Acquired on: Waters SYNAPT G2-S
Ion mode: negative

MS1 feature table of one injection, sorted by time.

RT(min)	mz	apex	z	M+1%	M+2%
10.00	819.508	1.0e3	-	-	-
10.00	479.279	8.8e2	-	-	-
10.00	522.320	8.0e2	-	-	-
10.00	953.535	7.2e2	-	-	-
10.00	609.324	5.4e2	-	-	-
10.00	665.306	5.0e2	-	-	-
10.00	833.551	4.3e2	-	-	-
10.00	903.482	4.3e2	-	-	-
10.00	836.580	3.7e2	-	-	-
10.02	847.428	1.6e3	1	57	-
10.02	949.526	1.5e3	1	56	-
10.02	838.562	1.1e3	-	-	-
10.02	873.549	6.2e2	-	-	-
10.02	537.316	4.9e2	-	-	-
10.02	966.522	4.3e2	-	-	-
10.03	597.395	9.2e2	-	-	-
10.03	777.546	8.1e2	-	-	-
10.03	823.539	6.2e2	-	-	-
10.03	897.490	5.5e2	-	-	-
10.03	878.589	5.2e2	-	-	-
10.03	762.412	4.8e2	-	-	-
10.03	979.503	4.5e2	-	-	-
10.03	474.286	3.6e2	-	-	-
10.05	822.538	6.8e2	-	-	-
10.05	896.557	6.2e2	-	-	-
10.05	868.486	6.1e2	-	-	-
10.05	915.518	5.7e2	-	-	-
10.05	952.589	4.9e2	-	-	-
10.05	896.490	4.7e2	-	-	-
10.05	872.492	4.1e2	-	-	-
10.07	787.531	1.2e3	-	-	-
10.07	870.522	9.0e2	-	-	-
10.07	634.371	8.7e2	-	-	-
10.07	911.505	5.8e2	-	-	-
10.07	953.593	5.3e2	-	-	-
10.07	365.237	5.0e2	-	-	-
10.07	114.934	4.9e2	-	-	-
10.07	830.491	4.7e2	-	-	-
10.10	861.439	1.2e3	-	-	-
10.10	562.349	9.0e2	-	-	-
10.10	715.575	8.9e2	-	-	-
10.10	865.451	8.7e2	-	-	-
10.10	816.446	8.6e2	-	-	-
10.10	794.516	8.1e2	-	-	-
10.10	496.368	7.7e2	-	-	-
10.10	652.381	6.4e2	-	-	-
10.10	665.350	5.8e2	-	-	-
10.10	760.517	5.3e2	-	-	-
10.10	983.536	5.2e2	-	-	-
10.10	829.485	5.0e2	-	-	-
10.11	590.345	2.2e3	-	-	-
10.11	951.539	1.4e3	-	-	-
10.11	872.560	9.9e2	-	-	-
10.11	816.528	8.6e2	-	-	-
10.11	821.521	7.5e2	-	-	-
10.11	953.544	5.8e2	-	-	-
10.11	935.546	4.1e2	-	-	-
10.13	927.541	2.5e3	-	-	-
10.13	581.345	1.0e3	-	-	-
10.13	892.485	8.2e2	-	-	-
10.13	902.557	6.3e2	-	-	-
10.13	929.510	5.1e2	-	-	-
10.13	371.157	4.1e2	-	-	-
10.15	595.288	1.7e3	-	-	-
10.15	904.491	4.3e2	-	-	-
10.17	281.248	2.5e3	-	-	-
10.17	345.244	1.8e3	-	-	-
10.17	753.376	5.8e2	-	-	-
10.17	962.482	4.7e2	-	-	-
10.17	736.523	4.5e2	-	-	-
10.17	874.562	3.9e2	-	-	-
10.17	928.592	3.2e2	-	-	-
10.18	989.691	1.9e3	-	-	-
10.18	532.300	1.2e3	-	-	-
10.18	783.524	1.2e3	-	-	-
10.18	584.354	9.3e2	-	-	-
10.18	832.542	9.3e2	-	-	-
10.18	840.569	8.4e2	-	-	-
10.18	845.517	7.9e2	-	-	-
10.18	688.382	5.2e2	-	-	-
10.18	899.526	4.8e2	-	-	-
10.18	983.525	4.7e2	-	-	-
10.20	810.547	2.8e3	-	-	-
10.20	481.257	2.6e3	-	-	-
10.20	748.522	1.8e3	-	-	-
10.20	814.560	1.8e3	-	-	-
10.20	798.538	1.3e3	-	-	-
10.20	112.986	7.4e2	-	-	-
10.20	712.185	7.2e2	-	-	-
10.20	847.418	5.4e2	-	-	-
10.20	838.532	5.4e2	-	-	-
10.20	946.496	4.5e2	-	-	-
10.22	824.562	1.6e3	-	-	-
10.22	638.275	1.6e3	-	-	-
10.22	739.402	1.2e3	1	52	-
10.22	902.545	1.2e3	-	-	-
10.22	773.530	1.1e3	-	-	-
10.22	900.489	7.5e2	-	-	-
10.22	795.520	6.2e2	-	-	-
10.22	867.514	5.5e2	-	-	-
10.22	552.327	4.9e2	-	-	-
10.22	848.546	4.9e2	-	-	-
10.23	628.233	2.5e3	-	-	-
10.23	596.294	1.3e3	-	-	-
10.23	331.264	1.3e3	-	-	-
10.23	981.516	1.1e3	-	-	-
10.23	891.466	9.5e2	-	-	-
10.23	809.502	8.1e2	-	-	-
10.23	751.401	4.6e2	-	-	-
10.25	875.488	2.8e3	-	-	-
10.25	568.327	1.3e3	-	-	-
10.25	811.553	1.1e3	-	-	-
10.25	662.473	8.7e2	-	-	-
10.25	790.493	8.4e2	-	-	-
10.25	794.535	6.3e2	-	-	-
10.25	720.535	5.6e2	-	-	-
10.25	824.455	4.8e2	-	-	-
10.25	838.443	4.7e2	-	-	-
10.28	842.460	2.5e3	-	-	-
10.28	869.521	1.5e3	-	-	-
10.28	520.376	1.1e3	-	-	-
10.28	850.480	9.6e2	-	-	-
10.28	554.318	4.7e2	-	-	-
10.28	909.493	4.7e2	-	-	-
10.28	821.558	3.5e2	-	-	-
10.30	872.554	9.6e2	-	-	-
10.30	844.472	5.9e2	-	-	-
10.30	896.493	5.2e2	-	-	-
10.30	945.496	4.1e2	-	-	-
10.31	864.446	2.0e3	-	-	-
10.31	932.520	1.5e3	-	-	-
10.31	890.459	1.5e3	-	-	-
10.31	967.536	1.3e3	1	66	-
10.31	848.448	1.3e3	1	81	-
10.31	762.401	9.2e2	-	-	-
10.31	851.468	9.0e2	-	-	-
10.31	961.473	8.7e2	-	-	-
10.31	763.404	8.1e2	-	-	-
10.31	831.448	8.1e2	-	-	-
10.31	900.517	7.9e2	-	-	-
10.31	751.535	6.9e2	-	-	-
10.31	824.445	6.5e2	-	-	-
10.33	846.434	1.8e3	1	77	-
10.33	614.268	1.6e3	-	-	-
10.33	664.346	1.2e3	-	-	-
10.33	927.515	8.2e2	-	-	-
10.33	780.558	8.2e2	-	-	-
10.33	935.456	7.8e2	-	-	-
10.33	823.437	7.7e2	-	-	-
10.33	813.469	7.3e2	-	-	-
10.33	823.547	6.6e2	-	-	-
10.33	905.520	6.3e2	-	-	-
10.33	719.545	5.7e2	-	-	-
10.33	952.590	4.9e2	-	-	-
10.33	469.305	4.5e2	-	-	-
10.33	922.574	4.0e2	-	-	-
10.33	836.436	3.4e2	-	-	-
10.35	901.541	1.9e3	-	-	-
10.35	490.356	1.7e3	1	35	-
10.35	811.548	1.5e3	-	-	-
10.35	888.448	1.5e3	1	64	-
10.35	987.486	1.2e3	-	-	-
10.35	843.461	1.2e3	-	-	-
10.35	134.895	1.2e3	-	-	-
10.35	825.566	8.4e2	-	-	-
10.35	321.227	8.3e2	-	-	-
10.35	807.408	8.0e2	-	-	-
10.35	896.553	6.7e2	-	-	-
10.35	934.533	6.5e2	-	-	-
10.35	869.477	6.3e2	-	-	-
10.35	879.508	6.1e2	-	-	-
10.35	724.525	5.7e2	-	-	-
10.35	873.452	5.6e2	-	-	-
10.35	833.445	5.5e2	-	-	-
10.35	787.547	4.7e2	-	-	-
10.35	907.425	4.7e2	-	-	-
10.35	891.641	4.5e2	-	-	-
10.35	880.475	4.1e2	-	-	-
10.37	783.518	1.7e3	-	-	-
10.37	985.472	1.6e3	1	50	-
10.37	821.424	1.4e3	-	-	-
10.37	983.456	1.3e3	-	-	-
10.37	817.502	1.2e3	-	-	-
10.37	965.520	1.1e3	-	-	-
10.37	832.552	9.8e2	-	-	-
10.37	764.550	8.6e2	-	-	-
10.37	719.485	7.2e2	-	-	-
10.37	817.442	7.2e2	1	67	-
10.37	902.501	6.5e2	-	-	-
10.37	826.478	6.4e2	-	-	-
10.37	800.510	5.9e2	-	-	-
10.37	900.570	5.9e2	-	-	-
10.37	917.534	5.4e2	-	-	-
10.37	136.892	5.0e2	-	-	-
10.37	929.494	3.8e2	-	-	-
10.38	719.532	1.5e3	-	-	-
10.38	634.334	1.4e3	-	-	-
10.38	678.361	8.9e2	-	-	-
10.40	489.277	2.1e3	1	42	-
10.40	283.110	1.2e3	-	-	-
